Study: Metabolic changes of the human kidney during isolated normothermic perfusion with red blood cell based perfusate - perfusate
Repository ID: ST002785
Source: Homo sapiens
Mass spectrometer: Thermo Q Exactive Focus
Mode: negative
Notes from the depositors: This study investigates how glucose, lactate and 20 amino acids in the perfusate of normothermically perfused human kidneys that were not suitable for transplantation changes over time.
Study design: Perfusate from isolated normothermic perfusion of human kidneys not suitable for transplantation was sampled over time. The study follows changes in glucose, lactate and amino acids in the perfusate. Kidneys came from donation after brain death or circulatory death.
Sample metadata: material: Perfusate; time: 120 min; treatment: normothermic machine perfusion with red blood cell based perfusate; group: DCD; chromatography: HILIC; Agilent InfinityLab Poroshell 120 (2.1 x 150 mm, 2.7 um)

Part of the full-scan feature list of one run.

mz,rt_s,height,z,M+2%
201.026,787,6.7e4,-,-
145.050,787,3.4e4,-,-
403.832,787,3.2e4,-,-
183.004,787,3.1e4,-,-
125.900,787,4.4e4,-,-
98.972,787,3.2e4,-,-
291.895,788,9.0e4,-,-
287.397,788,5.4e4,-,-
209.030,788,3.7e4,-,-
88.988,788,2.3e5,-,-
101.024,788,1.0e5,-,-
140.970,788,7.1e4,-,-
174.012,788,6.3e4,-,-
137.036,788,3.6e4,-,-
185.155,789,4.0e4,-,-
174.893,789,1.9e5,-,-
141.062,789,1.2e5,-,-
388.876,789,8.2e4,-,-
88.040,789,7.5e4,-,-
96.986,790,3.2e4,-,-
115.007,790,2.6e5,-,-
140.974,790,6.5e4,-,-
94.990,791,8.5e4,-,-
288.083,791,4.3e4,-,-
156.893,791,4.1e4,-,-
149.108,791,4.1e4,-,-
76.970,791,5.1e4,-,-
141.063,792,7.4e4,-,-
174.908,792,7.3e4,-,-
123.022,792,9.4e4,-,-
467.047,792,6.8e4,-,-
252.944,792,3.0e4,-,-
175.006,794,5.3e4,-,-
78.958,794,2.6e5,-,-
746.809,794,3.7e4,-,-
162.960,795,3.3e4,-,-
464.036,796,1.6e5,-,-
76.970,796,5.1e4,-,-
175.007,796,5.7e4,-,-
156.895,797,3.6e4,-,-
128.951,798,3.2e4,-,-
119.070,798,5.0e4,-,-
83.033,799,3.6e4,-,-
463.045,799,1.3e5,-,-
182.997,799,3.4e4,-,-
548.866,800,2.1e5,-,-
76.979,800,4.0e4,-,-
444.032,800,2.5e5,-,-
76.970,800,5.5e4,-,-
125.900,800,4.1e4,-,-
175.020,801,1.7e5,-,-
214.911,801,2.9e4,-,-
140.972,801,6.4e4,-,-
276.886,802,3.5e4,-,-
174.894,802,2.8e5,-,-
256.939,802,3.4e4,-,-
132.868,802,4.1e4,-,-
76.979,803,4.2e4,-,-
125.900,803,3.5e4,-,-
465.041,803,3.2e4,-,-
78.958,803,2.6e5,-,-
256.947,804,5.5e4,-,-
445.034,804,4.3e4,-,-
78.958,805,2.8e5,-,-
125.900,805,4.6e4,-,-
175.018,805,2.5e5,-,-
156.893,807,3.8e4,-,-
154.966,807,3.4e4,-,-
174.895,807,2.7e5,-,-
306.875,807,3.2e4,-,-
352.924,808,1.9e5,-,-
76.970,808,5.6e4,-,-
174.893,808,2.2e5,-,-
125.900,809,4.3e4,-,-
187.098,810,3.4e4,-,-
141.062,812,4.9e4,-,-
138.935,812,3.7e4,-,-
175.020,812,2.5e5,-,-
80.012,812,4.9e4,-,-
136.991,812,5.5e4,-,-
76.970,813,5.9e4,-,-
174.899,813,6.4e4,-,-
76.979,813,3.3e4,-,-
78.958,814,2.6e5,-,-
125.900,814,4.7e4,-,-
140.972,814,4.4e4,-,-
140.987,815,6.3e4,-,-
276.886,816,4.7e4,-,-
78.958,816,2.5e5,-,-
101.024,816,1.0e5,-,-
96.977,816,6.7e4,-,-
194.410,816,6.6e4,-,-
75.009,816,2.9e4,-,-
174.908,817,3.9e4,-,-
332.909,818,1.0e5,-,-
638.006,818,8.0e4,-,-
174.893,819,1.9e5,-,-
172.088,819,3.0e4,-,-
78.958,819,2.3e5,-,-
76.979,820,3.2e4,-,-
78.958,821,2.4e5,-,-
140.986,821,5.4e4,-,-
76.970,821,5.4e4,-,-
125.900,822,4.8e4,-,-
175.022,822,4.8e4,-,-
140.972,823,3.9e4,-,-
78.958,824,2.5e5,-,-
80.975,825,1.9e5,-,-
526.885,825,2.8e5,-,-
174.893,825,2.2e5,-,-
272.924,825,1.1e5,-,-
76.970,826,6.0e4,-,-
111.000,826,5.5e4,-,-
96.977,826,6.1e4,-,-
111.020,826,4.2e4,-,-
724.827,826,3.3e4,-,-
76.979,827,3.3e4,-,-
235.923,828,3.0e4,-,-
78.959,828,1.7e5,-,-
151.061,829,3.1e4,-,-
348.104,830,1.2e5,-,-
125.900,830,4.0e4,-,-
111.009,831,6.2e4,-,-
156.895,831,3.7e4,-,-
78.958,831,2.4e5,-,-
76.970,831,5.9e4,-,-
115.007,833,2.6e5,1,-
132.868,833,3.0e4,-,-
174.893,834,2.2e5,-,-
78.958,835,2.2e5,-,-
125.900,835,4.4e4,-,-
199.957,835,2.9e4,-,-
88.040,836,6.8e4,-,-
78.958,838,2.3e5,-,-
105.019,838,1.2e5,-,-
175.008,839,3.4e4,-,-
76.970,840,5.3e4,-,-
141.063,841,3.9e4,-,-
125.900,841,4.4e4,-,-
145.051,841,3.2e4,-,-
78.958,842,2.5e5,-,-
76.979,843,3.0e4,-,-
84.009,843,4.6e4,-,-
174.900,844,7.1e4,-,-
119.069,844,4.3e4,-,-
98.967,846,5.4e4,-,-
175.018,846,2.3e5,-,-
174.893,847,1.8e5,-,-
129.019,847,2.8e5,-,-
136.991,847,6.2e4,-,-
140.973,847,3.1e4,-,-
78.958,848,2.3e5,-,-
76.970,848,5.6e4,-,-
119.001,848,4.9e4,-,-
173.072,848,3.9e4,-,-
175.020,849,1.9e5,-,-
119.070,849,4.2e4,-,-
174.907,850,4.5e4,-,-
175.005,850,4.4e4,-,-
125.900,850,5.5e4,-,-
164.011,852,3.3e4,-,-
103.040,853,1.5e5,-,-
119.070,853,5.4e4,-,-
174.893,853,1.9e5,-,-
78.958,855,2.2e5,-,-
119.001,855,3.9e4,-,-
78.958,858,2.2e5,-,-
125.900,858,3.8e4,-,-
174.894,858,2.1e5,-,-
96.977,858,7.9e4,-,-
118.999,858,5.1e4,-,-
156.893,859,3.3e4,-,-
125.900,860,3.7e4,-,-
76.970,861,6.4e4,-,-
119.070,862,5.2e4,-,-
76.979,863,3.0e4,-,-
78.958,864,2.1e5,-,-
174.893,866,1.5e5,-,-
111.000,866,5.5e4,-,-
85.029,866,4.8e4,-,-
175.007,866,3.2e4,-,-
175.021,867,1.1e5,-,-
174.895,867,2.0e5,-,-
78.958,867,2.0e5,-,-
84.009,867,5.5e4,-,-
78.958,868,1.3e5,-,-
140.986,869,6.5e4,-,-
175.018,869,2.2e5,-,-
175.020,871,1.6e5,-,-
156.894,871,3.1e4,-,-
125.900,872,4.0e4,-,-
78.958,872,2.1e5,-,-
175.019,873,2.0e5,-,-
175.006,874,4.7e4,-,-
174.908,874,4.5e4,-,-
76.979,874,3.0e4,-,-
175.014,874,5.7e4,-,-
125.900,874,4.4e4,-,-
111.009,875,5.3e4,-,-
156.894,875,3.4e4,-,-
